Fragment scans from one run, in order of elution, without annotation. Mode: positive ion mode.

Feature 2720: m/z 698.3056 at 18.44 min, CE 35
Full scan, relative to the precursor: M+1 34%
LARGE at m/z 503.9777.
MEDIUM at m/z 459.8547	358.3823.

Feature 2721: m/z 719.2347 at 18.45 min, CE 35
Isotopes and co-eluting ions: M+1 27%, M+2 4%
LARGE at m/z 452.2732	468.4233	527.9595.
MEDIUM at m/z 472.0989	288.9776	601.4960.

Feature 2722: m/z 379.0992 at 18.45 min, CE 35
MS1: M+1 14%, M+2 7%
LARGE at m/z 363.0770.
MEDIUM at m/z 219.1026	201.0804	291.0350	362.3812	345.2415	319.0007.
SMALL at m/z 247.0656	321.0016	293.1671.

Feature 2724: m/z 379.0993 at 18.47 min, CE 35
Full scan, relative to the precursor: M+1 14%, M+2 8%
LARGE at m/z 181.0173	247.0548	369.3721	333.1688.
MEDIUM at m/z 360.8867	268.1550	230.9373	216.9578	334.2245	349.2506.

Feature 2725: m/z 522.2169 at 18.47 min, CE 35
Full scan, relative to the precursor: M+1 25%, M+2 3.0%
LARGE at m/z 182.0582.
MEDIUM at m/z 164.9375.
SMALL at m/z 314.0662.

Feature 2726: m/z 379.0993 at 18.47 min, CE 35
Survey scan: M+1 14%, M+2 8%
LARGE at m/z 363.1165.
MEDIUM at m/z 218.9930	200.9930	319.2344	345.0182	251.1856	320.8060	247.0598.
SMALL at m/z 130.0204	290.9631.

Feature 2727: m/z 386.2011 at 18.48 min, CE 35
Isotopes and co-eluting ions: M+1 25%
LARGE at m/z 282.2524	324.0671.
MEDIUM at m/z 295.0515	281.2590	368.9282	345.0574	340.4090	182.1588	241.0150	176.9674.

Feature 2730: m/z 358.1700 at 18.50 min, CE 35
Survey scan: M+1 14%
LARGE at m/z 324.7817	342.9052.
MEDIUM at m/z 294.1616	296.2532	297.0432	288.9212.
SMALL at m/z 198.1564	295.1209	342.2159	271.2653.

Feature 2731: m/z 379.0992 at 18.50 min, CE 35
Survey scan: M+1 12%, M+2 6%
LARGE at m/z 363.0334.
MEDIUM at m/z 218.8972	319.0462	345.1139	290.9292	201.1092	334.7339	293.2905.
SMALL at m/z 246.9025	321.2614.

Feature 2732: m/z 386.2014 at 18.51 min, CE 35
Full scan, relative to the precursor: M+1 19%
LARGE at m/z 377.9132	281.7377	295.0539	259.0866.
MEDIUM at m/z 366.1509	289.7772	209.0200	114.8832	182.1065	340.3663.

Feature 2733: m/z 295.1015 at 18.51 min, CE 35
LARGE at m/z 276.9936	228.0662	114.9651	259.2145	214.0934	271.2469	190.1574	144.9535.
MEDIUM at m/z 240.9346	250.3156.

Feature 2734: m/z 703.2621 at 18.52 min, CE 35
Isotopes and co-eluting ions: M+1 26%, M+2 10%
LARGE at m/z 531.6241	362.0649	532.3795	363.2608	533.0539.
MEDIUM at m/z 513.1698	509.0909	684.2249	338.3058	479.5184.

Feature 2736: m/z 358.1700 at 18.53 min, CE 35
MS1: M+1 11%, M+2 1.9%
LARGE at m/z 295.8968	294.8356.
MEDIUM at m/z 259.7841	258.9370.
SMALL at m/z 258.2714	271.0824	209.0346	278.0307	209.9321	313.1962.

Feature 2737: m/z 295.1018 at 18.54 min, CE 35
LARGE at m/z 277.0412	228.2249	258.8806	205.0684	114.9227.
MEDIUM at m/z 249.0699	214.1099	132.9604	145.0339	96.9711.

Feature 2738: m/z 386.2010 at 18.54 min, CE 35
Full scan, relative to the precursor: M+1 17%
LARGE at m/z 295.0813	367.6675	281.1570	340.2005	281.7917	342.0981.
MEDIUM at m/z 258.9716	366.2417	277.2964	305.0991.

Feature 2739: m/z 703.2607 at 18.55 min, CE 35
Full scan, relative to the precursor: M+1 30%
LARGE at m/z 532.6996	363.2620.
MEDIUM at m/z 513.2762	684.8515	573.3417	686.1685	493.2407	498.1318	598.6897.
SMALL at m/z 550.8989.

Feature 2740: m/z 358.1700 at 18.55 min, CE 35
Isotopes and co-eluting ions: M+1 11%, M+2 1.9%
LARGE at m/z 324.7339	342.8750.
MEDIUM at m/z 294.3572	342.0620	295.9173	297.0167	271.1311	289.0733.
SMALL at m/z 306.6794	162.9483.

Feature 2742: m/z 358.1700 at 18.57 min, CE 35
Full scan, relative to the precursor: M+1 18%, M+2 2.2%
LARGE at m/z 295.9951	294.9031	341.8545.
MEDIUM at m/z 340.4139	259.9740	341.2317	258.9819	208.7826.
SMALL at m/z 294.0283	258.2733.

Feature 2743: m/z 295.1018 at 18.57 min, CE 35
LARGE at m/z 277.0417	258.9122	249.0564	214.0845	114.9569	228.2892	205.0619.
MEDIUM at m/z 144.9765	133.0526	97.0136.

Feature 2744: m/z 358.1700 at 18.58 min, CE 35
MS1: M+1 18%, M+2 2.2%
LARGE at m/z 324.9717	342.8289.
MEDIUM at m/z 341.7654	294.1794	324.3682	295.9760	297.0125	306.7539	288.8859	295.1111.

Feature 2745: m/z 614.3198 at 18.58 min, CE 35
LARGE at m/z 438.0708.
MEDIUM at m/z 570.1335	602.4828	395.1023	420.2370	392.1313	415.5115	516.5974	532.2742.
SMALL at m/z 480.1605.

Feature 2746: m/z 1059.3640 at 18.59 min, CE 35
LARGE at m/z 1013.2627	927.6958.

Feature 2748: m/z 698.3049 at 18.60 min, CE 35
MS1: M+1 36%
LARGE at m/z 565.0469.
MEDIUM at m/z 598.9604	601.3880	568.9254	567.1047	666.4278	583.2521	350.9318.

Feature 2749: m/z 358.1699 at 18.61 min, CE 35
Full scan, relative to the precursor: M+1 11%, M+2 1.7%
LARGE at m/z 295.9436	341.7426.
MEDIUM at m/z 294.8160	259.9478	258.9995	341.1367	210.0022.
SMALL at m/z 271.1463	312.9449	115.0306.

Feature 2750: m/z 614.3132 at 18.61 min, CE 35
LARGE at m/z 438.0448.
MEDIUM at m/z 535.1094	406.0823	433.1364	421.8436	596.0960	551.0534	419.2451	403.1120.
SMALL at m/z 540.0050.

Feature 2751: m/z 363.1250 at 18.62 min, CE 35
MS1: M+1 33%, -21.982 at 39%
LARGE at m/z 315.1168	282.9904	273.0543	281.2665	345.2134	231.1896.
MEDIUM at m/z 301.0737	275.0892	317.0680	303.0611.

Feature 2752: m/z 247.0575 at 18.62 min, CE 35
LARGE at m/z 229.0507	201.0757.
MEDIUM at m/z 232.1718	228.2405	85.9669	187.0642	184.9288	156.0670.
SMALL at m/z 217.0243	168.9361.

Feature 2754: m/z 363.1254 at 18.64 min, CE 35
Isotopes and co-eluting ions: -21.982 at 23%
LARGE at m/z 273.0874	314.9999	283.0753	231.1293	333.2556	345.1933.
MEDIUM at m/z 344.3053	301.0145	281.0914	275.2840.

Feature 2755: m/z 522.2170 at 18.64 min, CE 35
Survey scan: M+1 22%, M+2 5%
LARGE at m/z 181.9976	183.0152.
SMALL at m/z 165.0770	352.9794	166.1102	286.3439	315.0928	456.9113	412.4995	435.0977.

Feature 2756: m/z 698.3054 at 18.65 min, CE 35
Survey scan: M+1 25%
LARGE at m/z 529.7551	360.2216.
MEDIUM at m/z 537.6800	683.2543	524.2418	565.8737	535.2242	491.1453	654.0589	379.1703.

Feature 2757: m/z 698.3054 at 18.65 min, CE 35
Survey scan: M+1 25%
LARGE at m/z 511.2113	623.7798	681.1564	392.9966	523.3412.
MEDIUM at m/z 477.2681	457.3505	431.3522	577.0613	565.1881.

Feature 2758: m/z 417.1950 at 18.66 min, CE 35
LARGE at m/z 399.1671	389.0862	351.2216	355.0800	294.9345	285.3343	327.2253.
MEDIUM at m/z 371.1073	134.9750	325.0238.

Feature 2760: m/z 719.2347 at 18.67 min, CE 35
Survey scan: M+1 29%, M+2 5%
LARGE at m/z 587.3537	628.9656	584.1477	658.5801	571.2851.
MEDIUM at m/z 540.9730	542.7816	511.0613	438.8755.

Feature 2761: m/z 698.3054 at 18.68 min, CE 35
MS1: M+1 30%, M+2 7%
LARGE at m/z 601.2142	564.9305	653.0560	526.1778.
MEDIUM at m/z 524.0817	563.0020	567.1207	681.1921.

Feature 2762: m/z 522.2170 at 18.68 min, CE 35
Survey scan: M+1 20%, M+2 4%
LARGE at m/z 182.0183	183.0762.
MEDIUM at m/z 165.0580.
SMALL at m/z 165.9896	315.0938	389.0264	353.1759	424.9971	403.0496	476.9581.

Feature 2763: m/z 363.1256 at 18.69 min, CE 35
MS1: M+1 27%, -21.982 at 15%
LARGE at m/z 345.2329	315.0478	272.9970	317.1566.
MEDIUM at m/z 333.1850	231.0944	281.2312	275.1212	301.0927	299.1140.

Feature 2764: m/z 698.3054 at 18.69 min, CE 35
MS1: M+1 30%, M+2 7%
LARGE at m/z 530.0333	360.2512.
MEDIUM at m/z 413.1888	429.1140	654.0705	337.4143.
SMALL at m/z 379.2971	294.7641	434.2648.

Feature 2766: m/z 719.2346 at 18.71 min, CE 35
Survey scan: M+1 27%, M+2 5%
LARGE at m/z 701.2410	684.0207	402.1489	585.1718.
MEDIUM at m/z 515.5742	378.9052.

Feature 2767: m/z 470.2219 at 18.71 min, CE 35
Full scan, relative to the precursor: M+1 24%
LARGE at m/z 424.0072.
MEDIUM at m/z 378.1607.
SMALL at m/z 452.1875	275.9594	294.0511	322.2739	336.1443	427.0617	342.1936	308.2614.

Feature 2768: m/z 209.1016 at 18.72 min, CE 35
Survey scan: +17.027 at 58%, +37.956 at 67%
LARGE at m/z 162.8840.
MEDIUM at m/z 190.9876	167.9989.
SMALL at m/z 181.0548	165.0588	145.0665	152.9962	167.0037	177.1104	193.0723.

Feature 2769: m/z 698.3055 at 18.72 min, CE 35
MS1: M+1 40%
LARGE at m/z 530.2888	535.2573.
MEDIUM at m/z 611.3888	524.1047	319.0685	474.2108	360.1490	566.0259	461.0143	664.0440.

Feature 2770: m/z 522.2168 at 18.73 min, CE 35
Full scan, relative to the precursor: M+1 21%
LARGE at m/z 182.0130	183.0675.
MEDIUM at m/z 164.9765	166.0121.
SMALL at m/z 353.0494	433.0047	315.1169	314.1159	505.1419	499.9827.

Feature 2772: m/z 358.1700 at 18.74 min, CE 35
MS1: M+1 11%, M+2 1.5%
LARGE at m/z 295.1194	340.7274.
MEDIUM at m/z 258.8804	208.8922.
SMALL at m/z 339.9711	114.9627	257.9709	226.0460	339.0799	150.0448.

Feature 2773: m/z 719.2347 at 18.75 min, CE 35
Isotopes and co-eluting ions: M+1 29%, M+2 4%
LARGE at m/z 511.4360	585.0443	688.0482	379.2335	438.8297	587.4052.
MEDIUM at m/z 423.1041	524.8673	444.0991.

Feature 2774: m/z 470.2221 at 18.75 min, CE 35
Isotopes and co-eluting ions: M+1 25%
LARGE at m/z 424.1252.
MEDIUM at m/z 378.1938	276.0411.
SMALL at m/z 322.1151	451.7194	438.0695	424.8992	279.9301	388.3815	355.2057.

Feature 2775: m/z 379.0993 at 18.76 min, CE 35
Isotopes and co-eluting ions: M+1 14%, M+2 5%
LARGE at m/z 336.0736.
MEDIUM at m/z 247.0071	232.2838	289.0639	250.9679	276.9977	333.1597	361.4037	288.0377	127.9877.

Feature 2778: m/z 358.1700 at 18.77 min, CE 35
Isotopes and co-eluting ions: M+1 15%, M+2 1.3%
LARGE at m/z 295.0999.
MEDIUM at m/z 340.7933	258.9194	208.7980	340.1346.
SMALL at m/z 115.0001	258.1985	150.0522	240.8168	162.9797.

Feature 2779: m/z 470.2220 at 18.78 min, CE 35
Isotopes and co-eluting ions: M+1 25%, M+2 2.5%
LARGE at m/z 424.0546.
MEDIUM at m/z 378.1534.
SMALL at m/z 335.9840	276.1712	360.1829	382.1211	366.0276	322.2870	383.4267	321.3057.

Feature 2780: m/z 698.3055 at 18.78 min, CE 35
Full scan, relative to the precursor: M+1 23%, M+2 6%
LARGE at m/z 637.7053	481.1284	590.0985	521.9872.
MEDIUM at m/z 470.8631	535.2197	651.9067	295.2526	592.5500	579.2886.

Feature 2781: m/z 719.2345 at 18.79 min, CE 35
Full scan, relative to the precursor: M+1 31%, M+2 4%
LARGE at m/z 548.9609	684.5035	670.9763	690.9995	585.9916.
MEDIUM at m/z 313.7429	423.1856	528.9139	539.2836	660.5302.

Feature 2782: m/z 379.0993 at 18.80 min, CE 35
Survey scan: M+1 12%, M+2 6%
LARGE at m/z 247.1028.
MEDIUM at m/z 333.9196	335.6586	336.2637	365.7068	337.9156	251.1539	360.9690	324.2858	291.2645.

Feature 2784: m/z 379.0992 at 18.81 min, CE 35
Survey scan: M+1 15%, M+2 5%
LARGE at m/z 181.1225	360.3344	334.1846.
MEDIUM at m/z 288.9665	247.0140	313.2040	259.0944	323.0513	319.1036	361.3441.

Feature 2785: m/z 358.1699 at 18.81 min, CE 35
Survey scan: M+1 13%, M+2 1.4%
LARGE at m/z 294.9650.
MEDIUM at m/z 340.7207	258.8541	294.3613	208.8172.
SMALL at m/z 339.8156	114.9600	258.0275	226.0464	178.9133.

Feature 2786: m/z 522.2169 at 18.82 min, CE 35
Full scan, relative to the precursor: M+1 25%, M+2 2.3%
LARGE at m/z 182.0050.
MEDIUM at m/z 165.0428.
SMALL at m/z 314.0947	352.2840.

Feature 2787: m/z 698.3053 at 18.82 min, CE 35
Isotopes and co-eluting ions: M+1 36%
LARGE at m/z 651.9211	474.4811.
MEDIUM at m/z 352.8701	653.9920.

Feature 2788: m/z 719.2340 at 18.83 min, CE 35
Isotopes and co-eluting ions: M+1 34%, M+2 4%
LARGE at m/z 588.3715	652.6781.
MEDIUM at m/z 553.0280	206.7592	513.8873	379.3456	361.3332.

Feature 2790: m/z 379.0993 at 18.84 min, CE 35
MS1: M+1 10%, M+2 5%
LARGE at m/z 181.0730	313.2352.
MEDIUM at m/z 332.8187	293.1295	361.3391	335.2421	246.8051	276.9231	239.0041	243.1024.

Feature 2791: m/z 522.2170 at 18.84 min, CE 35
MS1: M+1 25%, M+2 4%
LARGE at m/z 182.0932.
MEDIUM at m/z 165.0182.
SMALL at m/z 314.1860	352.3959.

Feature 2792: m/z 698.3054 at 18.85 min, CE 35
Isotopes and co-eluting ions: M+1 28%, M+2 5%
LARGE at m/z 568.6994	617.0405.
MEDIUM at m/z 432.1944	564.1613	680.1294	468.0468	425.2740	550.1137	218.0617	356.9834.

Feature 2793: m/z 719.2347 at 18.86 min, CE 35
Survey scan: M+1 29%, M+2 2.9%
LARGE at m/z 586.1503.
MEDIUM at m/z 657.9356	543.8522	276.9875.

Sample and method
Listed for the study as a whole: Petroselinum crispum, blank sample
Mass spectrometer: LTQ-FT (Thermo Fisher Scientific)
Sample: organism: Petroselinum crispum; tissue: shoot; cultivar: Paramount
Data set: LC-MS analysis of parsley
